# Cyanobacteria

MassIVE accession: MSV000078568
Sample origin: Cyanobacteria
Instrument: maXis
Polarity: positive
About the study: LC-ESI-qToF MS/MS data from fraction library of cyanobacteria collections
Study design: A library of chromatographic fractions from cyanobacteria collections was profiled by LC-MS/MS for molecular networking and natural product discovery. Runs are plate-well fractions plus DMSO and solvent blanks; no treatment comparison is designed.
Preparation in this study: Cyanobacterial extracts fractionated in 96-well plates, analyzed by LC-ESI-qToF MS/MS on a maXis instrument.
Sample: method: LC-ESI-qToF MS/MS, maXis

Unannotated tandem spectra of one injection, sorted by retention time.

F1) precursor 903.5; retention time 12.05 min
159.0 12
227.0 100
294.9 11
362.9 11
418.7 6
430.9 23
460.2 7
492.2 11
498.9 9
499.0 6
520.2 6
521.2 7
566.9 13
575.3 11
634.9 28
661.3 12
662.3 9
702.9 30
770.9 33
771.9 8
838.8 10
903.6 20

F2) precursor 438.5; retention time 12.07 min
131.5 6
155.5 5
184.9 5
198.2 7
214.3 5
265.8 5
279.0 5
301.2 7
314.2 5
320.9 5
371.2 5
381.0 6
436.4 8
438.5 100
438.8 5

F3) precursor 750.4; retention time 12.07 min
51.4 3
159.0 5
173.1 4
226.9 12
243.3 4
362.9 3
421.3 4
653.3 6
655.4 3
693.3 7
695.4 6
702.9 4
709.4 100
710.4 29
711.4 25
712.4 12
713.4 4
746.8 4
747.8 5
748.9 7
750.5 6
750.7 4

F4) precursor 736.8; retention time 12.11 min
83.8 9
159.0 10
227.0 100
228.0 10
242.9 8
317.3 9
356.2 8
362.9 40
430.9 46
437.2 9
498.9 32
522.6 9
566.9 31
567.0 10
569.5 9
603.7 8
672.9 8
719.0 8
734.6 15
734.6 10
736.5 8
736.7 8

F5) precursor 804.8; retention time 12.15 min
54.4 8
127.5 10
146.1 9
159.0 26
161.1 8
187.1 9
227.0 100
228.0 12
303.2 8
362.9 30
430.9 21
465.2 8
475.2 9
495.4 10
498.9 10
522.6 8
566.9 18
634.9 18
702.9 10
741.4 8
800.7 9
804.6 10

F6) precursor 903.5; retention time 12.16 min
159.0 12
227.0 98
294.9 15
362.9 25
430.9 28
487.2 11
498.9 24
520.2 14
547.3 12
566.9 40
575.3 41
576.3 24
634.9 53
635.9 14
661.3 22
662.3 27
663.3 14
702.9 40
770.9 37
838.8 11
901.6 14
903.6 100

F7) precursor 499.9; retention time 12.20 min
69.2 4
85.5 5
98.0 4
120.6 5
138.7 5
159.0 21
184.9 5
227.0 100
228.0 10
253.9 4
284.3 6
294.9 9
295.2 5
362.9 29
363.0 4
388.9 6
401.6 6
437.2 5
451.6 6
496.6 11
497.3 5
498.4 4

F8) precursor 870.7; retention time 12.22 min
159.0 29
224.2 9
227.0 100
228.0 10
294.9 14
333.3 15
362.9 42
364.8 8
430.9 24
434.4 12
469.9 9
490.4 10
498.9 9
557.2 9
566.9 34
632.8 10
634.9 11
702.9 9
821.7 9
827.7 8
867.6 12
870.5 9

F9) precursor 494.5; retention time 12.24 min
147.0 1
159.0 3
159.0 1
188.9 1
227.0 24
242.3 1
280.9 1
294.9 2
300.7 1
362.9 4
430.9 2
432.7 1
443.5 1
465.3 1
467.8 1
471.8 1
488.6 1
490.7 1
491.7 1
492.5 1
493.0 1
494.6 100

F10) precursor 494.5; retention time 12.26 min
159.0 3
205.9 1
216.9 1
217.1 1
227.0 18
242.2 1
270.3 1
270.3 1
273.2 1
293.0 1
294.9 3
362.9 5
426.3 1
430.9 1
453.8 1
491.5 1
492.5 3
493.0 1
494.4 1
494.4 1
494.6 100
494.9 1

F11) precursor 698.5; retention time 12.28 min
59.6 7
98.2 7
154.1 5
159.0 5
210.0 7
227.0 100
263.1 5
294.9 10
312.3 7
357.1 6
362.9 14
363.9 6
430.9 58
431.0 8
498.9 31
499.9 6
564.9 5
566.9 50
567.9 6
634.9 7
669.4 6
698.5 10

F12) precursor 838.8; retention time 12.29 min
113.8 5
159.0 15
227.0 100
228.0 8
295.0 10
363.0 24
366.0 4
431.0 50
432.0 5
499.0 15
530.9 4
567.0 93
568.0 7
569.0 4
634.9 29
636.9 5
702.9 58
703.9 14
704.9 7
770.9 20
838.6 5
838.9 7

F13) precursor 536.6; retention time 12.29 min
77.1 7
98.1 5
155.8 5
159.0 5
229.2 5
282.3 5
284.3 21
285.3 11
326.4 7
337.0 5
462.3 5
475.3 7
492.6 6
493.6 5
494.6 6
510.4 5
532.2 5
533.4 6
534.4 5
534.6 7
534.6 7
536.6 100

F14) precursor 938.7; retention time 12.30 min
159.0 16
227.0 100
228.0 15
252.2 12
257.0 14
264.2 13
283.9 13
363.0 35
429.4 11
431.0 34
432.3 13
475.3 12
487.9 11
499.0 19
500.0 11
567.0 23
585.3 11
634.9 23
669.9 11
702.9 27
770.9 15
804.9 13

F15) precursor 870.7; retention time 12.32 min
220.2 10
227.0 100
280.4 9
295.3 15
312.0 9
363.1 18
431.1 35
443.0 9
489.1 9
499.1 21
567.1 15
592.5 10
593.5 15
594.5 9
635.1 22
703.1 10
737.1 9
804.5 10
867.9 9
868.0 9
869.1 10
870.9 11

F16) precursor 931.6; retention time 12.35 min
159.0 10
227.0 50
251.3 13
503.4 27
504.4 12
505.4 10
521.4 17
565.4 51
566.4 21
567.4 13
569.1 11
593.4 38
594.4 15
606.4 18
607.4 47
608.4 15
653.5 52
799.7 12
885.8 17
886.8 22
887.8 15
931.8 100

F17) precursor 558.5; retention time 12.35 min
217.0 8
227.0 6
255.3 6
287.0 9
289.1 6
353.0 8
377.3 7
427.0 9
478.7 8
491.5 7
516.6 9
517.6 7
525.5 7
526.4 7
535.5 7
555.5 8
555.7 7
556.0 8
556.1 11
556.5 9
557.0 10
558.7 100

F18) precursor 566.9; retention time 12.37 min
80.3 8
85.1 8
130.8 6
159.0 36
160.0 6
161.0 8
181.0 9
227.0 100
228.0 7
283.6 6
294.9 21
295.1 8
295.9 8
311.8 6
362.9 76
363.9 18
380.4 7
410.4 8
430.9 51
431.9 8
487.0 6
499.4 7

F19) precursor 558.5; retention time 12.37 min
88.8 8
216.9 10
217.9 8
252.9 9
284.9 8
354.2 9
354.9 9
362.9 11
420.9 9
421.2 9
441.9 7
479.5 9
488.9 10
516.5 10
525.3 8
555.3 11
555.6 11
555.9 11
556.3 9
556.5 8
558.4 9
558.6 100

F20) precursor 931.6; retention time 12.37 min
216.9 12
227.0 12
294.9 13
362.9 9
388.9 12
479.2 9
490.2 9
503.2 18
521.3 11
548.2 9
565.2 40
593.3 23
594.3 18
606.2 10
607.3 30
653.3 31
654.3 33
799.6 11
800.6 9
873.6 12
885.5 17
931.6 100

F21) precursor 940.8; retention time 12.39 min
227.0 100
294.9 14
350.0 14
362.9 39
430.9 32
498.9 18
523.6 12
566.9 20
634.9 18
702.9 31
770.8 38
771.9 15
804.8 12
838.8 19
872.8 53
873.3 16
906.8 13
907.3 18
907.8 13
937.6 20
940.6 12
940.8 34

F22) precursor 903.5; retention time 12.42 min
159.0 20
159.0 8
226.7 8
227.0 100
294.9 16
362.9 42
430.9 38
498.9 15
506.2 8
520.2 9
534.6 7
547.3 11
566.9 14
575.3 12
631.3 8
634.9 29
661.3 24
662.3 7
702.9 29
770.9 27
901.7 7
903.6 16

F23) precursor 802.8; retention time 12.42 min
91.0 11
136.1 10
149.7 13
159.0 35
218.9 9
227.0 100
327.0 10
361.2 9
362.9 26
397.0 9
430.9 50
474.4 12
492.1 11
498.9 23
515.4 10
566.9 16
634.9 21
684.7 9
702.9 15
736.5 10
768.7 9
770.9 16

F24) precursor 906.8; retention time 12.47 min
159.0 16
227.0 100
229.0 6
295.0 13
363.0 23
431.0 31
461.4 6
473.4 6
499.0 7
547.4 6
567.0 12
571.0 8
575.4 7
631.4 6
635.0 30
703.0 13
771.0 18
772.0 7
839.1 8
903.8 7
904.0 8
904.8 8

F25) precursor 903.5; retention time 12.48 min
159.0 11
174.0 5
227.0 100
229.0 5
256.2 5
315.0 5
363.0 42
363.1 5
423.0 6
431.0 22
499.0 17
547.6 5
557.9 6
567.0 7
575.4 8
635.0 30
703.0 22
771.0 8
772.1 6
839.1 8
901.8 8
903.8 11

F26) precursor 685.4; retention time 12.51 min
159.0 1
226.9 2
362.9 1
498.9 1
683.4 1
685.2 1
685.3 1
685.4 100
